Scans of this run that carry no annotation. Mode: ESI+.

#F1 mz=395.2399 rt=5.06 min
395.2404 | 1.000;
393.2600 | 0.039;
393.2191 | 0.044;
379.2202 | 0.043;
325.1346 | 0.022;
251.0863 | 0.023;
241.1239 | 0.025;
189.0488 | 0.024;
168.1373 | 0.021;
133.0618 | 0.029;
125.0564 | 0.022;
109.1027 | 0.021

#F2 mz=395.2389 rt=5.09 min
395.2403 | 1.000;
393.2188 | 0.103;
111.0786 | 0.036

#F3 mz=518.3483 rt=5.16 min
518.3499 | 1.000;
501.3375 | 0.133;
500.3423 | 0.362;
455.3152 | 0.046;
449.2160 | 0.043;
351.1479 | 0.045;
273.1447 | 0.042;
237.1167 | 0.054;
223.1364 | 0.043;
209.0807 | 0.041;
195.0995 | 0.052;
161.0933 | 0.042;
137.0607 | 0.046;
107.0856 | 0.059

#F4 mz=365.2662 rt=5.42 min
365.2654 | 1.000;
363.2115 | 0.092;
149.1326 | 0.039;
137.0633 | 0.039;
123.1152 | 0.063;
123.0387 | 0.053;
109.1023 | 0.038

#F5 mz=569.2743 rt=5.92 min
569.2751 | 1.000;
567.3201 | 0.070;
335.1843 | 0.056;
237.1037 | 0.050;
235.0538 | 0.057;
215.1316 | 0.048;
204.0865 | 0.046;
184.1376 | 0.059;
179.0454 | 0.048;
144.0652 | 0.061;
80.9468 | 0.064

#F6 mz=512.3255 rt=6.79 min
512.3243 | 1.000;
510.3592 | 0.031;
510.3138 | 0.032;
509.8150 | 0.037;
509.3191 | 0.069;
425.2280 | 0.031;
281.1345 | 0.036;
255.2339 | 0.042;
237.1079 | 0.035;
209.0770 | 0.061;
197.0796 | 0.030;
193.0803 | 0.044;
181.0843 | 0.048;
177.1092 | 0.030;
162.0147 | 0.029;
133.0891 | 0.056;
124.0813 | 0.034;
123.1155 | 0.036;
123.0814 | 0.033;
123.0443 | 0.057;
97.0644 | 0.039;
89.0595 | 0.037

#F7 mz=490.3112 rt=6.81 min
490.3107 | 1.000;
487.3453 | 0.037;
437.1831 | 0.033;
419.1776 | 0.041;
137.0557 | 0.032;
133.0867 | 0.093;
97.0642 | 0.032;
89.0596 | 0.034;
81.0683 | 0.032

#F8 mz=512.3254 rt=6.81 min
512.3242 | 1.000;
510.3196 | 0.038;
509.8336 | 0.019;
509.3133 | 0.038;
351.1826 | 0.019;
312.2931 | 0.058;
295.1429 | 0.017;
255.2320 | 0.021;
237.1071 | 0.036;
221.1335 | 0.019;
209.0827 | 0.018;
193.0821 | 0.024;
177.1113 | 0.021;
139.0757 | 0.019;
135.1135 | 0.020;
133.0851 | 0.052;
123.1154 | 0.019;
123.0378 | 0.021;
89.0585 | 0.024

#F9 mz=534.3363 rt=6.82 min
534.3370 | 1.000;
411.2064 | 0.016;
355.0818 | 0.015;
251.1301 | 0.020;
199.0896 | 0.019;
177.1110 | 0.040;
163.0751 | 0.019;
159.1152 | 0.015;
144.0751 | 0.019;
137.0574 | 0.018;
121.0978 | 0.018

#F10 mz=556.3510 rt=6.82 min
556.3494 | 1.000;
554.2841 | 0.324;
553.3883 | 0.049;
553.2806 | 0.435;
536.2944 | 0.021;
525.2814 | 0.041;
524.2722 | 0.032;
523.2659 | 0.069;
495.2811 | 0.026;
468.2866 | 0.023;
423.2484 | 0.026;
325.1609 | 0.025;
295.1506 | 0.031;
253.1043 | 0.034;
237.1096 | 0.037;
191.1430 | 0.021;
191.1046 | 0.023;
163.1116 | 0.022;
133.0846 | 0.046

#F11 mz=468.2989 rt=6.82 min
468.2984 | 1.000;
465.7851 | 0.039;
465.2851 | 0.051;
411.2122 | 0.072;
279.1204 | 0.041;
223.0959 | 0.033;
207.0601 | 0.033;
201.1649 | 0.045;
195.0993 | 0.046;
181.0822 | 0.034;
177.0882 | 0.033;
155.0120 | 0.061;
149.1294 | 0.048;
135.1161 | 0.036;
133.0866 | 0.079;
123.0804 | 0.034;
121.1012 | 0.039;
89.0592 | 0.076

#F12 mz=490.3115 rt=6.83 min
490.3099 | 1.000;
488.3389 | 0.052;
487.8036 | 0.028;
487.3055 | 0.032;
353.2034 | 0.029;
341.2309 | 0.028;
144.0748 | 0.023;
139.0724 | 0.029;
137.0964 | 0.023;
133.0860 | 0.056;
123.0390 | 0.030;
89.0580 | 0.035

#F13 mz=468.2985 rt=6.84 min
468.2971 | 1.000;
466.3010 | 0.039;
465.7869 | 0.040;
465.2913 | 0.070;
411.2134 | 0.124;
355.0862 | 0.061;
293.1245 | 0.037;
267.1041 | 0.041;
207.0988 | 0.048;
181.0858 | 0.049;
175.1476 | 0.073;
149.0983 | 0.041;
133.0860 | 0.087;
123.0398 | 0.080;
105.0676 | 0.037;
97.0661 | 0.044

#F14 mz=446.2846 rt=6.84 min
446.2840 | 1.000;
443.2828 | 0.074;
423.2138 | 0.057;
405.1964 | 0.106;
345.2343 | 0.073;
341.2405 | 0.055;
271.1216 | 0.064;
161.1286 | 0.057;
133.0873 | 0.088;
95.0479 | 0.056;
89.0593 | 0.098

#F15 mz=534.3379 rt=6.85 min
534.3373 | 1.000;
532.3689 | 0.039;
532.3279 | 0.043;
531.3572 | 0.075;
508.2084 | 0.079;
271.1130 | 0.039;
255.1220 | 0.053;
237.1129 | 0.041;
223.0964 | 0.036;
181.0862 | 0.041;
177.1114 | 0.035;
133.0873 | 0.044;
123.0414 | 0.052;
109.1011 | 0.038

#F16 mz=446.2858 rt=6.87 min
446.2864 | 1.000;
443.7769 | 0.088;
443.3486 | 0.062;
443.2939 | 0.132;
405.1988 | 0.068;
359.6815 | 0.065;
277.1792 | 0.073;
135.0762 | 0.077;
123.0397 | 0.175;
89.0597 | 0.091

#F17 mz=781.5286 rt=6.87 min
781.5300 | 1.000;
779.4104 | 0.010;
439.2088 | 0.011;
383.2058 | 0.011;
329.1517 | 0.011;
163.0717 | 0.010;
123.0781 | 0.010

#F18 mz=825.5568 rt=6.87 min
825.5563 | 1.000;
825.4147 | 0.015;
825.3682 | 0.015

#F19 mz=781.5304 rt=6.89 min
781.5307 | 1.000;
779.4586 | 0.037;
320.2568 | 0.037;
179.0732 | 0.026

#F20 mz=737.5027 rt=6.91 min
737.5038 | 1.000;
735.5053 | 0.053;
735.4396 | 0.051;
735.3765 | 0.052;
421.2388 | 0.047;
323.1481 | 0.045;
267.1245 | 0.047;
235.1302 | 0.047

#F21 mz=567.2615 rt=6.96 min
567.2578 | 0.239;
565.2438 | 1.000

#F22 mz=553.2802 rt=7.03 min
553.2791 | 0.565;
551.3575 | 0.170;
551.2638 | 1.000;
525.2933 | 0.070;
523.2404 | 0.140;
522.2250 | 0.211;
517.3207 | 0.041;
494.2404 | 0.046;
479.2816 | 0.046;
237.1084 | 0.046;
195.0961 | 0.048;
137.0585 | 0.043;
123.0410 | 0.063

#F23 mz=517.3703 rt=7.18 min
517.3689 | 1.000;
515.3265 | 0.074;
514.3562 | 0.050;
343.2203 | 0.100;
237.1116 | 0.041;
235.1366 | 0.053;
195.1002 | 0.046;
181.0852 | 0.064;
167.1127 | 0.041;
137.0591 | 0.070

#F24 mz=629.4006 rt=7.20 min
629.3989 | 1.000;
627.4265 | 0.100;
627.3846 | 0.048;
351.2170 | 0.040;
343.2190 | 0.042;
333.1760 | 0.042;
325.1265 | 0.040;
295.1552 | 0.045;
253.1025 | 0.038;
238.1103 | 0.034;
237.1083 | 0.038;
197.0807 | 0.057;
181.0844 | 0.038;
137.0615 | 0.033

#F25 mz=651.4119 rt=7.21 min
651.4106 | 1.000;
649.4470 | 0.305;
649.4009 | 0.094;
373.2258 | 0.042;
353.1513 | 0.047;
351.1743 | 0.057;
343.2263 | 0.057;
322.2441 | 0.041;
321.2397 | 0.095;
309.1663 | 0.036;
309.1295 | 0.061;
213.0485 | 0.052;
133.0840 | 0.040;
123.0403 | 0.059

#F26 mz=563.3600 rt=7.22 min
563.3561 | 1.000;
561.3975 | 0.513;
561.3475 | 0.062;
523.2571 | 0.038;
502.3548 | 0.028;
293.1729 | 0.034;
269.0769 | 0.034;
267.1178 | 0.027;
223.0952 | 0.033;
197.0793 | 0.031;
193.0853 | 0.029;
137.0949 | 0.027;
133.0864 | 0.038

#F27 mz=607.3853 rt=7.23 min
607.3847 | 1.000;
605.4239 | 0.707;
605.3478 | 0.061;
491.3015 | 0.041;
361.2733 | 0.036;
355.2206 | 0.041;
322.2417 | 0.035;
321.2412 | 0.122;
311.2588 | 0.045;
251.1294 | 0.038;
219.1031 | 0.039;
205.1203 | 0.039;
181.0826 | 0.044;
133.0856 | 0.062;
123.0395 | 0.082;
89.0588 | 0.041

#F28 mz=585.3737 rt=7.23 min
585.3704 | 1.000;
583.3531 | 0.037;
583.2910 | 0.075;
527.2601 | 0.036;
470.1078 | 0.036;
369.1447 | 0.034;
325.1599 | 0.040;
323.1419 | 0.044;
295.1593 | 0.040;
285.1821 | 0.036;
281.1330 | 0.035;
279.1226 | 0.049;
237.1064 | 0.040;
219.1000 | 0.055;
211.0931 | 0.037;
209.0749 | 0.058;
197.0755 | 0.035;
163.0728 | 0.039;
131.0862 | 0.034;
123.0429 | 0.044;
81.0691 | 0.056

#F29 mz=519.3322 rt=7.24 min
519.3323 | 0.720;
517.3697 | 1.000;
343.2231 | 0.044;
321.2457 | 0.045;
159.1162 | 0.040

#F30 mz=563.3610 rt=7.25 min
563.3568 | 0.758;
561.4011 | 1.000;
560.3549 | 0.061;
523.2635 | 0.102;
123.0413 | 0.047

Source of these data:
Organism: Ceratotherium simum simum
MS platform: maXis
Preparation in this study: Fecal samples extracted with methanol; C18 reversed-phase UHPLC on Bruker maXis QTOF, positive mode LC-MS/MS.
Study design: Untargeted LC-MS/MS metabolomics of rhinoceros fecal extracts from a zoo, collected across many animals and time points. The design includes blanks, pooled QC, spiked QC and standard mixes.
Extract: methanol
Method: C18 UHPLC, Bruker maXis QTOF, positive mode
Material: feces
Title: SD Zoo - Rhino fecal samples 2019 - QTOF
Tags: rhino, transition, fecal metabolome
